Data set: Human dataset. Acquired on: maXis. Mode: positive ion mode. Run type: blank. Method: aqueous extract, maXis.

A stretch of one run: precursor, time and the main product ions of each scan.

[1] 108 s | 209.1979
{"mass_to_charge": [51.0352, 95.0583, 96.0664, 97.0746, 109.0751, 110.0546, 110.0824, 111.0849, 112.0908, 123.0896, 124.0979, 127.0911, 129.9257, 131.0877, 132.0871, 137.1062, 138.1052, 139.1292, 145.1038, 151.1192, 152.1225, 153.1366, 165.1366, 170.1765, 179.1480, 181.1684, 207.1857, 209.1985],
 "rel_int": [1, 6, 3, 2, 3, 1, 22, 2, 1, 12, 3, 1, 1, 1, 1, 2, 1, 1, 1, 2, 1, 1, 1, 1, 1, 1, 1, 100]}

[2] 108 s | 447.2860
{"mass_to_charge": [120.0410, 133.0836, 152.1037, 153.0846, 155.0820, 155.1384, 161.0942, 163.1078, 165.0879, 165.8140, 189.0705, 198.2452, 217.1003, 225.0174, 251.1575, 257.0810, 261.1003, 273.0901, 291.1097, 321.1308, 325.1736, 365.6869, 385.1657, 430.2917, 445.1631, 445.2689, 445.3418, 447.2855],
 "rel_int": [5, 5, 6, 7, 6, 7, 5, 6, 7, 5, 6, 5, 5, 8, 4, 5, 5, 9, 5, 7, 6, 5, 6, 5, 5, 16, 9, 100]}

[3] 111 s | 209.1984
{"mass_to_charge": [95.0587, 96.0666, 97.0718, 107.0639, 109.0534, 109.0747, 110.0798, 111.0878, 121.0887, 123.0892, 137.1061, 150.0624, 154.1561, 165.1329, 179.1517, 207.1860, 209.1984],
 "rel_int": [5, 17, 1, 1, 1, 26, 2, 1, 1, 6, 1, 1, 1, 1, 1, 1, 100]}

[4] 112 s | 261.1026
{"mass_to_charge": [94.0609, 116.9709, 118.9942, 133.0532, 136.0714, 137.0042, 141.0668, 146.0658, 147.0725, 152.9981, 153.9973, 155.0143, 156.9691, 160.0831, 161.0933, 165.1007, 171.0133, 173.0047, 174.9323, 181.0935, 184.0721, 190.1159, 204.1734, 206.0704, 221.0983, 258.9372, 259.1982, 261.1018],
 "rel_int": [19, 10, 16, 13, 10, 36, 19, 16, 16, 25, 11, 16, 18, 22, 11, 12, 26, 12, 11, 12, 13, 24, 17, 10, 10, 11, 19, 100]}

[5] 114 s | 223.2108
{"mass_to_charge": [95.0586, 96.0647, 97.0742, 107.0631, 109.0730, 110.0810, 111.0846, 118.9950, 122.0821, 123.0881, 124.0942, 137.0035, 137.1038, 139.0013, 149.0176, 149.1146, 153.0003, 153.1331, 154.1552, 162.0464, 165.1337, 171.0088, 179.1475, 193.1659, 195.1765, 207.1779, 221.2003, 223.2106],
 "rel_int": [3, 1, 2, 1, 5, 18, 3, 2, 1, 18, 4, 2, 2, 1, 2, 1, 1, 1, 1, 1, 1, 1, 1, 1, 1, 1, 2, 100]}

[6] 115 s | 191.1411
{"mass_to_charge": [91.0562, 92.0459, 93.0549, 94.0553, 103.9552, 105.0638, 106.0612, 107.0586, 107.0812, 107.9613, 119.0462, 119.0679, 120.0760, 129.0178, 130.0736, 131.0841, 132.0854, 134.0918, 134.9888, 135.0402, 138.9785, 147.0358, 152.9987, 161.0046, 166.0884, 171.0119, 172.9515, 182.9497],
 "rel_int": [26, 25, 45, 25, 26, 23, 100, 27, 22, 24, 23, 24, 22, 21, 25, 28, 23, 23, 75, 37, 25, 23, 38, 22, 26, 24, 24, 23]}

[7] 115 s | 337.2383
{"mass_to_charge": [95.0811, 121.0980, 133.0952, 135.1147, 145.0660, 145.0930, 152.1336, 155.1362, 161.0909, 163.9921, 174.0879, 183.0763, 193.0437, 194.9899, 196.9881, 228.9969, 235.2066, 251.1937, 270.2330, 271.2363, 275.2463, 289.2325, 301.0475, 305.2073, 318.2368, 319.2621, 335.2591, 337.2370],
 "rel_int": [14, 14, 10, 10, 16, 15, 10, 26, 17, 11, 12, 13, 11, 12, 11, 27, 12, 11, 13, 12, 15, 10, 11, 10, 13, 14, 29, 100]}

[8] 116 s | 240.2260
{"mass_to_charge": [100.1092, 101.1135, 118.9958, 123.0383, 130.1554, 142.1554, 169.1331, 177.0629, 179.1004, 180.1046, 183.1694, 184.2007, 186.2172, 187.2204, 208.0860, 210.0737, 221.1662, 223.1108, 240.2232],
 "rel_int": [22, 4, 3, 3, 5, 100, 2, 3, 5, 2, 4, 22, 36, 5, 3, 3, 2, 3, 11]}

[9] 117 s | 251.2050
{"mass_to_charge": [95.0587, 95.0800, 107.0646, 111.9613, 115.9552, 121.0253, 122.0309, 123.0762, 131.0810, 146.0945, 149.0558, 149.0878, 150.0590, 155.0507, 157.0495, 166.1452, 176.0397, 177.0848, 177.1403, 192.9779, 204.1671, 205.1170, 206.1219, 232.1969, 235.2089, 236.1855, 249.2147, 251.2038],
 "rel_int": [3, 4, 3, 3, 6, 86, 4, 4, 5, 3, 100, 5, 9, 4, 3, 3, 3, 7, 5, 4, 4, 25, 6, 3, 5, 4, 8, 29]}

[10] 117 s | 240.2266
{"mass_to_charge": [90.0282, 100.1080, 105.0296, 109.0709, 111.0885, 125.9518, 128.1418, 129.9267, 130.1543, 132.0401, 134.0830, 140.9778, 142.1560, 153.1273, 165.0670, 167.0532, 169.0505, 169.0847, 175.0102, 184.2011, 186.2148, 189.9552, 195.0850, 195.1156, 212.9837, 214.2519, 238.2329, 240.2252],
 "rel_int": [16, 30, 19, 18, 14, 13, 12, 13, 26, 12, 18, 14, 100, 20, 17, 13, 12, 20, 12, 24, 49, 15, 12, 14, 12, 12, 62, 42]}

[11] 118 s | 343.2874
{"mass_to_charge": [95.0826, 109.0979, 116.0658, 121.0097, 137.0047, 145.1000, 168.1323, 171.0088, 183.1696, 226.2101, 234.1282, 240.2263, 241.2295, 248.2290, 297.1565, 341.2203],
 "rel_int": [4, 3, 3, 3, 3, 2, 3, 2, 12, 2, 2, 100, 24, 3, 2, 32]}

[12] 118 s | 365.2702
{"mass_to_charge": [91.0515, 95.0821, 107.0821, 118.9946, 121.0103, 121.0312, 121.0989, 122.0128, 123.0079, 133.0976, 137.0045, 138.0043, 153.0016, 171.0090, 196.1650, 213.1901, 240.1305, 246.1755, 249.1285, 251.1395, 267.1394, 331.2670, 347.2950, 363.1482, 363.2084, 363.2576, 363.3251, 365.2703],
 "rel_int": [14, 16, 37, 19, 62, 14, 18, 16, 17, 16, 61, 23, 18, 35, 24, 15, 18, 14, 14, 36, 15, 15, 21, 14, 40, 22, 19, 100]}

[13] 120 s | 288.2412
{"mass_to_charge": [91.0557, 95.0797, 106.0822, 107.0788, 117.0535, 121.0745, 130.0741, 130.9168, 131.0711, 137.9545, 144.0150, 147.0785, 157.0271, 158.9660, 159.0985, 160.1045, 166.1246, 167.0774, 171.1159, 176.9834, 185.1233, 201.0982, 227.1906, 227.2334, 228.1936, 272.1585, 272.1906, 272.2288],
 "rel_int": [5, 10, 21, 10, 4, 5, 5, 7, 5, 4, 5, 5, 5, 6, 8, 8, 5, 5, 5, 5, 6, 6, 100, 5, 14, 7, 6, 5]}

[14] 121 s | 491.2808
{"mass_to_charge": [122.0893, 137.0578, 147.1095, 155.0671, 163.1020, 179.0962, 213.1210, 215.0755, 217.0945, 225.0800, 263.1551, 287.1376, 298.2580, 336.1092, 337.1149, 337.1619, 338.1168, 339.1130, 340.1114, 355.2297, 360.2143, 388.9279, 390.9142, 420.3372, 435.2577, 473.3238, 489.2828, 491.2881],
 "rel_int": [4, 4, 6, 4, 3, 4, 4, 5, 4, 4, 4, 7, 3, 5, 100, 3, 12, 6, 3, 4, 3, 4, 3, 5, 5, 4, 75, 15]}

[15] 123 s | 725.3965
{"mass_to_charge": [556.2140, 557.2219, 558.2236, 559.2225, 725.3947],
 "rel_int": [7, 100, 29, 8, 10]}

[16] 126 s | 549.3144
{"mass_to_charge": [331.1531, 379.1218, 380.1268, 381.1358, 382.1376, 383.1328, 547.3164],
 "rel_int": [4, 2, 6, 100, 16, 6, 22]}

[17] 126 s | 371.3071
{"mass_to_charge": [95.0803, 205.0397, 211.1933, 268.2498, 269.2523],
 "rel_int": [3, 32, 4, 100, 16]}

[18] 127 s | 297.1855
{"mass_to_charge": [64.0261, 93.0639, 95.0780, 107.0802, 109.0972, 117.9509, 119.0782, 121.0679, 121.0939, 132.0840, 133.0799, 135.1056, 159.1044, 179.1323, 183.1289, 185.0484, 205.0407, 212.1398, 237.2273, 242.2303, 249.9501, 267.0289, 268.2461, 277.2077, 277.2446, 278.2469, 282.2607, 297.1848],
 "rel_int": [10, 15, 13, 10, 16, 11, 10, 9, 12, 9, 13, 9, 13, 13, 11, 10, 10, 9, 11, 11, 12, 11, 32, 16, 38, 18, 14, 100]}

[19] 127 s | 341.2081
{"mass_to_charge": [96.0773, 97.0011, 107.0467, 109.0946, 119.0747, 128.9720, 133.1177, 134.0619, 137.1230, 178.0100, 180.1447, 184.1929, 199.0046, 203.1665, 223.0356, 227.1616, 229.0468, 236.2288, 281.3083, 282.2617, 286.2303, 287.1888, 299.1179, 321.2753, 328.2732, 339.2267, 339.2657, 341.2080],
 "rel_int": [8, 8, 9, 14, 12, 8, 8, 8, 11, 8, 9, 10, 8, 8, 7, 11, 12, 8, 8, 11, 9, 10, 15, 11, 8, 12, 7, 100]}

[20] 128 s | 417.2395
{"mass_to_charge": [96.0715, 109.0912, 119.0764, 133.0549, 149.0156, 159.9961, 161.1230, 175.1371, 196.9785, 248.0539, 249.0615, 249.2025, 250.0649, 251.0614, 261.2039, 265.0526, 270.2228, 277.0582, 333.0877, 360.2454, 386.1624, 399.3273, 400.3350, 400.9578, 401.0378, 401.9605, 415.2268, 415.2785],
 "rel_int": [6, 5, 7, 5, 6, 6, 6, 6, 5, 8, 100, 5, 12, 8, 6, 6, 20, 5, 5, 7, 6, 6, 6, 8, 5, 5, 9, 6]}

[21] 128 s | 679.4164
{"mass_to_charge": [119.0784, 135.0688, 145.0937, 147.1051, 199.1156, 241.1483, 280.1693, 310.2207, 313.1212, 316.9101, 320.1170, 329.1931, 347.1302, 353.2004, 365.2038, 373.2150, 391.1878, 411.0850, 412.0907, 471.1541, 507.2326, 511.1831, 513.2022, 676.3713, 676.3922, 677.3609, 677.4069, 679.4135],
 "rel_int": [8, 7, 6, 9, 7, 8, 7, 12, 7, 6, 7, 8, 6, 7, 7, 6, 8, 7, 6, 6, 6, 21, 18, 7, 7, 13, 15, 100]}

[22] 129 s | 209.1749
{"mass_to_charge": [91.0479, 93.0634, 95.0780, 97.0581, 103.0460, 105.0624, 107.0774, 108.0822, 109.0933, 110.0979, 111.0734, 117.0594, 119.0766, 120.0833, 121.0913, 123.0700, 125.0860, 133.0901, 134.0985, 135.1068, 136.1106, 137.0861, 139.1019, 149.1210, 153.1158, 154.1201, 167.1309, 209.1734],
 "rel_int": [31, 8, 34, 10, 7, 47, 89, 7, 37, 8, 42, 6, 46, 21, 21, 21, 47, 40, 12, 94, 6, 19, 7, 9, 100, 13, 23, 36]}

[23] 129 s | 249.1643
{"mass_to_charge": [91.0474, 94.0598, 105.0615, 107.0773, 108.0746, 109.0850, 110.0875, 119.0763, 120.0832, 121.0907, 122.0881, 123.0951, 124.1021, 133.0908, 133.9598, 135.1066, 136.1073, 138.0815, 138.1147, 149.1223, 150.1182, 152.1322, 153.1151, 165.1368, 166.1461, 191.1663, 208.1906, 209.1931],
 "rel_int": [9, 9, 23, 39, 9, 9, 18, 14, 12, 19, 17, 11, 22, 16, 10, 44, 9, 18, 11, 17, 12, 19, 19, 14, 25, 10, 100, 27]}

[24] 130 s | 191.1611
{"mass_to_charge": [91.0448, 92.0471, 93.0603, 95.0771, 103.0434, 104.0512, 105.0595, 106.0651, 107.0754, 107.1005, 115.0436, 117.0586, 119.0736, 120.0798, 121.0882, 122.0957, 126.9932, 131.0760, 133.0877, 134.0913, 135.1038, 136.1062, 145.0882, 147.1020, 148.1110, 152.9799, 154.0709, 176.1379],
 "rel_int": [33, 7, 10, 6, 22, 9, 100, 10, 43, 5, 7, 24, 63, 28, 23, 6, 4, 9, 69, 14, 58, 12, 6, 6, 10, 5, 5, 5]}

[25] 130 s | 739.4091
{"mass_to_charge": [133.0719, 163.0955, 177.0937, 199.1125, 215.1742, 573.1970, 607.3380, 737.3254, 737.4287, 739.4092],
 "rel_int": [1, 1, 1, 1, 1, 1, 1, 1, 16, 100]}

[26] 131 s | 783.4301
{"mass_to_charge": [107.0779, 123.0705, 123.1058, 134.0862, 135.0717, 141.0856, 166.0769, 175.0475, 177.0950, 199.1127, 200.1162, 338.1983, 355.2717, 359.1448, 413.2180, 447.1946, 527.6415, 625.5588, 632.2600, 651.3636, 652.7886, 675.4023, 751.0943, 780.4236, 781.2118, 781.3474, 781.4382, 783.4279],
 "rel_int": [2, 2, 2, 2, 2, 2, 3, 2, 4, 8, 4, 3, 2, 2, 2, 2, 2, 2, 2, 2, 2, 3, 2, 2, 2, 8, 11, 100]}

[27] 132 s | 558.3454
{"mass_to_charge": [102.0519, 117.0724, 127.1321, 131.0513, 133.0681, 134.0708, 144.0568, 149.1117, 155.0756, 171.1530, 175.0735, 177.0884, 215.1716, 216.1758, 221.1094, 239.1156, 259.1939, 260.1934, 282.6861, 333.1415, 346.2535, 447.1983, 453.2687, 541.3183, 555.2733, 555.3542, 556.2776, 558.3409],
 "rel_int": [5, 4, 4, 6, 43, 4, 5, 7, 5, 10, 4, 28, 11, 6, 7, 6, 5, 6, 4, 5, 4, 4, 4, 7, 100, 6, 90, 6]}

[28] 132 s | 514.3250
{"mass_to_charge": [89.0462, 95.0734, 113.0428, 131.0503, 133.0677, 134.0711, 135.0885, 166.0668, 171.1510, 177.0886, 178.0907, 182.0600, 195.0951, 215.1711, 221.1071, 239.1140, 259.1931, 267.1100, 271.0911, 273.1954, 327.1586, 331.1228, 371.1766, 495.2380, 497.2969, 511.2536, 512.2561, 512.3178],
 "rel_int": [9, 8, 8, 11, 100, 8, 9, 9, 32, 83, 10, 7, 11, 19, 13, 7, 12, 7, 8, 7, 12, 8, 22, 8, 21, 78, 57, 16]}

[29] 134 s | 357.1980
{"mass_to_charge": [120.9998, 136.9937, 152.9839, 155.0018, 170.9917, 186.0072, 187.0132, 187.0374, 188.9966, 200.0189, 239.0778, 255.1047, 256.1091, 271.0986, 272.0959, 273.0997, 339.1896, 340.1908, 341.1693, 342.1714],
 "rel_int": [4, 8, 4, 3, 2, 2, 4, 3, 3, 3, 2, 9, 3, 21, 4, 2, 100, 28, 13, 8]}

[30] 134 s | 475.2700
{"mass_to_charge": [107.0741, 133.0685, 144.0596, 177.0925, 199.0733, 241.1551, 255.1615, 265.1313, 275.0791, 276.0831, 289.1281, 309.0589, 333.1460, 369.0359, 375.1581, 407.0654, 412.0781, 419.1765, 430.0848, 437.1784, 437.2379, 472.1913, 472.2287, 472.3019, 472.7288, 473.2232, 473.7316, 475.2675],
 "rel_int": [4, 10, 7, 14, 4, 7, 4, 3, 7, 4, 5, 5, 6, 3, 4, 3, 6, 4, 4, 4, 3, 4, 18, 4, 18, 19, 5, 100]}

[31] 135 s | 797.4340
{"mass_to_charge": [117.0770, 133.0706, 177.0921, 222.1179, 793.4768, 795.3434, 795.4540, 797.4349],
 "rel_int": [1, 1, 1, 1, 1, 2, 10, 100]}

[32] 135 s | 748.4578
{"mass_to_charge": [89.0493, 117.0784, 131.0555, 133.0710, 134.0734, 135.0861, 141.1483, 161.0976, 175.0781, 177.0924, 178.0977, 184.0526, 185.1687, 219.0978, 221.1134, 229.1904, 230.1945, 265.1353, 273.2112, 283.1407, 309.1560, 397.1948, 591.2897, 731.4334, 732.4339, 745.3860, 746.3909, 748.4579],
 "rel_int": [7, 11, 10, 100, 8, 5, 19, 6, 8, 84, 6, 6, 28, 6, 22, 34, 9, 8, 25, 6, 6, 5, 7, 21, 10, 50, 40, 51]}

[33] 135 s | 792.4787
{"mass_to_charge": [117.0774, 133.0715, 134.0741, 161.1001, 175.0759, 177.0925, 185.1699, 221.1143, 309.1530, 775.4540, 789.4084, 790.4109, 790.5228, 792.4764],
 "rel_int": [3, 18, 3, 3, 3, 8, 6, 2, 2, 5, 100, 76, 3, 8]}

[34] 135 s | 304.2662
{"mass_to_charge": [91.0436, 95.0582, 105.0571, 107.0706, 118.9852, 123.0745, 137.0419, 149.0428, 159.0625, 167.9530, 173.0807, 173.1166, 181.1375, 183.0934, 187.0899, 193.1766, 194.0616, 199.1453, 212.2140, 213.0944, 213.2180, 241.1270, 243.1436, 245.1633, 249.0186, 257.1599, 302.2501, 304.2643],
 "rel_int": [39, 4, 5, 7, 5, 6, 5, 6, 5, 6, 5, 5, 5, 8, 6, 5, 4, 6, 100, 5, 15, 6, 5, 5, 7, 5, 13, 56]}

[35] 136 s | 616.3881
{"mass_to_charge": [117.0769, 131.0548, 133.0697, 134.0734, 135.0835, 141.1462, 161.0967, 175.0748, 177.0899, 178.0940, 185.1674, 221.1118, 229.1889, 265.1317, 273.2084, 274.2086, 309.1527, 327.1613, 449.1283, 459.2241, 460.2296, 467.2961, 529.2686, 599.3608, 600.3663, 613.3167, 614.3188, 616.3884],
 "rel_int": [6, 7, 100, 7, 3, 12, 3, 6, 48, 7, 19, 23, 19, 6, 14, 3, 5, 4, 3, 10, 3, 3, 3, 23, 10, 30, 22, 13]}

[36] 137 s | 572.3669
{"mass_to_charge": [117.0771, 133.0697, 134.0736, 141.1466, 151.0779, 175.0740, 177.0904, 178.0941, 185.1669, 186.1706, 221.1103, 222.1145, 229.1878, 230.1891, 265.1301, 273.2092, 274.2095, 283.1402, 327.1563, 371.1822, 415.2039, 416.2083, 511.3211, 555.3417, 556.3414, 569.2966, 570.2986, 572.3682],
 "rel_int": [6, 100, 9, 15, 5, 7, 75, 7, 24, 5, 25, 4, 29, 5, 8, 20, 6, 6, 5, 7, 15, 9, 4, 22, 11, 32, 20, 9]}

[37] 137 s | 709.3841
{"mass_to_charge": [133.0726, 133.0880, 148.0939, 149.1143, 151.0913, 177.0882, 242.2500, 253.1504, 298.1376, 323.1180, 393.2133, 395.0626, 395.0893, 514.2591, 522.2182, 533.2963, 535.2294, 536.2381, 537.2225, 539.2246, 577.3224, 593.2811, 594.3021, 629.2720, 644.2836, 707.3679, 707.5688, 709.3830],
 "rel_int": [4, 2, 3, 5, 2, 2, 2, 2, 2, 3, 2, 2, 2, 2, 2, 2, 4, 2, 3, 2, 3, 4, 2, 2, 2, 24, 2, 100]}

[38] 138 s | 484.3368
{"mass_to_charge": [131.0564, 133.0730, 134.0764, 135.0743, 137.0887, 141.1487, 149.1165, 175.0819, 177.0950, 178.0992, 185.1707, 195.1026, 204.9937, 205.0672, 221.1142, 229.1911, 239.1249, 265.1378, 273.2167, 283.1448, 327.1697, 379.2663, 423.2853, 465.2789, 467.3104, 481.2653, 482.2687, 482.3345],
 "rel_int": [4, 65, 9, 4, 6, 8, 5, 5, 48, 4, 14, 5, 7, 4, 14, 7, 6, 5, 6, 7, 29, 4, 4, 4, 19, 100, 69, 6]}

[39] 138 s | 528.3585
{"mass_to_charge": [133.0725, 177.0948, 525.2874, 526.2902],
 "rel_int": [4, 4, 100, 52]}

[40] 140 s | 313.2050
{"mass_to_charge": [91.0444, 105.0616, 106.0752, 107.0689, 109.0528, 109.0908, 116.0599, 133.0942, 138.9854, 146.0928, 147.0682, 156.1596, 159.1026, 170.1737, 174.0943, 197.1057, 213.1720, 225.0186, 239.0994, 254.2582, 255.2068, 255.2610, 260.1945, 266.1638, 266.2247, 283.2375, 311.1655, 313.2047],
 "rel_int": [1, 1, 1, 1, 1, 1, 1, 1, 1, 1, 1, 2, 1, 1, 1, 1, 1, 2, 1, 13, 1, 3, 1, 1, 1, 1, 1, 100]}

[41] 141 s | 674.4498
{"mass_to_charge": [113.1229, 117.0813, 131.0607, 133.0750, 134.0786, 155.1669, 161.1039, 175.0823, 177.0974, 178.1002, 199.1895, 219.1031, 221.1187, 243.2116, 265.1416, 287.2346, 288.2356, 309.1646, 353.1859, 415.2199, 459.2433, 503.2644, 657.4243, 658.4245, 659.4294, 671.3765, 672.3809, 674.4486],
 "rel_int": [4, 8, 7, 100, 4, 17, 5, 5, 62, 5, 13, 3, 19, 22, 10, 10, 4, 5, 5, 5, 4, 11, 23, 7, 4, 72, 65, 22]}

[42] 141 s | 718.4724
{"mass_to_charge": [133.0756, 177.0975, 199.1909, 221.1206, 701.4518, 715.4018, 716.4035, 718.4669],
 "rel_int": [11, 4, 3, 3, 2, 100, 65, 4]}

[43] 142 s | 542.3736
{"mass_to_charge": [113.1200, 117.0799, 131.0572, 133.0731, 134.0763, 135.0862, 155.1639, 156.1656, 175.0798, 177.0948, 178.0970, 199.1865, 200.1889, 221.1159, 239.1272, 243.2078, 244.2101, 283.1492, 287.2301, 327.1696, 371.1913, 372.1980, 481.3256, 525.3453, 526.3519, 539.3010, 540.3030, 542.3745],
 "rel_int": [4, 6, 4, 100, 10, 4, 18, 6, 6, 71, 6, 20, 4, 14, 5, 21, 6, 5, 10, 7, 23, 4, 5, 24, 6, 19, 11, 7]}

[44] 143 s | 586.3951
{"mass_to_charge": [117.0788, 133.0729, 134.0757, 155.1629, 177.0946, 178.1011, 199.1873, 221.1163, 243.2075, 287.2301, 371.1879, 415.2130, 416.2122, 569.3665, 570.3756, 583.3237, 584.3272, 586.3932],
 "rel_int": [3, 34, 2, 8, 24, 2, 5, 4, 5, 5, 4, 7, 3, 5, 4, 100, 72, 3]}

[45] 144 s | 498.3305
{"mass_to_charge": [103.0251, 133.0674, 155.1565, 177.0872, 195.0933, 199.1780, 206.9894, 221.1063, 239.1151, 243.1974, 283.1324, 287.2187, 327.1559, 328.1595, 375.1483, 417.1729, 419.1693, 420.1695, 481.3045, 495.2596, 496.2616],
 "rel_int": [2, 36, 8, 21, 3, 4, 2, 3, 3, 3, 3, 3, 13, 2, 3, 2, 2, 2, 5, 100, 63]}

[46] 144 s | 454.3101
{"mass_to_charge": [89.0483, 113.1187, 117.0756, 133.0670, 134.0722, 135.0832, 151.0734, 155.1584, 177.0867, 178.0897, 195.0942, 199.1793, 221.1089, 239.1162, 240.1175, 243.1977, 255.1261, 283.1348, 284.1405, 285.1402, 287.2197, 373.1467, 416.9702, 437.2858, 438.2940, 451.2393, 452.2422, 454.3065],
 "rel_int": [6, 5, 6, 100, 11, 6, 9, 25, 58, 13, 24, 9, 6, 23, 9, 11, 6, 71, 8, 6, 6, 5, 7, 19, 6, 75, 87, 6]}

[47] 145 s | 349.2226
{"mass_to_charge": [93.0483, 107.0611, 116.9409, 133.0582, 151.0633, 161.1041, 167.9849, 173.0274, 177.0755, 195.0817, 199.1260, 204.9679, 205.1216, 233.0190, 245.1185, 266.9775, 267.0482, 276.2150, 277.2037, 278.2087, 282.9662, 284.9880, 293.0002, 294.2467, 330.2467, 333.2226, 347.1451, 347.2661],
 "rel_int": [16, 21, 17, 100, 73, 16, 17, 17, 28, 38, 36, 21, 20, 19, 16, 22, 16, 21, 23, 22, 51, 22, 17, 21, 18, 23, 17, 55]}

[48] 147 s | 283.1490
{"mass_to_charge": [95.0589, 97.0387, 97.0745, 100.9671, 107.0574, 109.0720, 111.0515, 119.9432, 121.0686, 122.0748, 134.0606, 135.0805, 136.0854, 139.0723, 141.9552, 149.0924, 161.0946, 163.1053, 166.0358, 167.0965, 174.8310, 195.1221, 206.9953, 208.8245, 218.8072, 228.8000, 247.1764, 283.1488],
 "rel_int": [13, 16, 19, 13, 46, 14, 14, 14, 42, 13, 13, 39, 16, 13, 13, 31, 17, 16, 14, 21, 17, 18, 18, 17, 16, 19, 13, 100]}

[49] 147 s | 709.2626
{"mass_to_charge": [107.0546, 121.0688, 133.0511, 147.0768, 149.0921, 150.0970, 169.1501, 175.0867, 177.0643, 178.0682, 195.0281, 231.1336, 265.0930, 359.0813, 401.0899, 421.1218, 459.1559, 460.1583, 538.0394, 541.1204, 541.2134, 542.1213, 543.1214, 544.1178, 706.3060, 707.1738, 707.2676, 709.2632],
 "rel_int": [1, 1, 2, 1, 1, 1, 1, 1, 1, 1, 1, 1, 1, 1, 1, 1, 1, 1, 1, 16, 1, 4, 2, 1, 1, 1, 5, 100]}

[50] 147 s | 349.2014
{"mass_to_charge": [123.0606, 123.0831, 125.1218, 131.0529, 131.9349, 133.0515, 135.0787, 162.0976, 165.0417, 176.0954, 176.9767, 178.9417, 182.1469, 198.9149, 219.1440, 233.0902, 248.1363, 257.1613, 294.2337, 294.9867, 314.2712, 320.1401, 329.1377, 330.1926, 332.2037, 333.0918, 347.1572, 347.2498],
 "rel_int": [31, 55, 25, 26, 44, 30, 41, 31, 25, 50, 53, 25, 29, 25, 39, 26, 26, 35, 100, 38, 32, 26, 25, 30, 36, 29, 30, 95]}

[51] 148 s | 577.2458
{"mass_to_charge": [121.0731, 149.0989, 301.0737, 302.0750, 409.0961, 410.0975, 411.0954, 575.2501, 575.2810, 577.2461],
 "rel_int": [1, 2, 17, 2, 60, 11, 3, 1, 2, 100]}
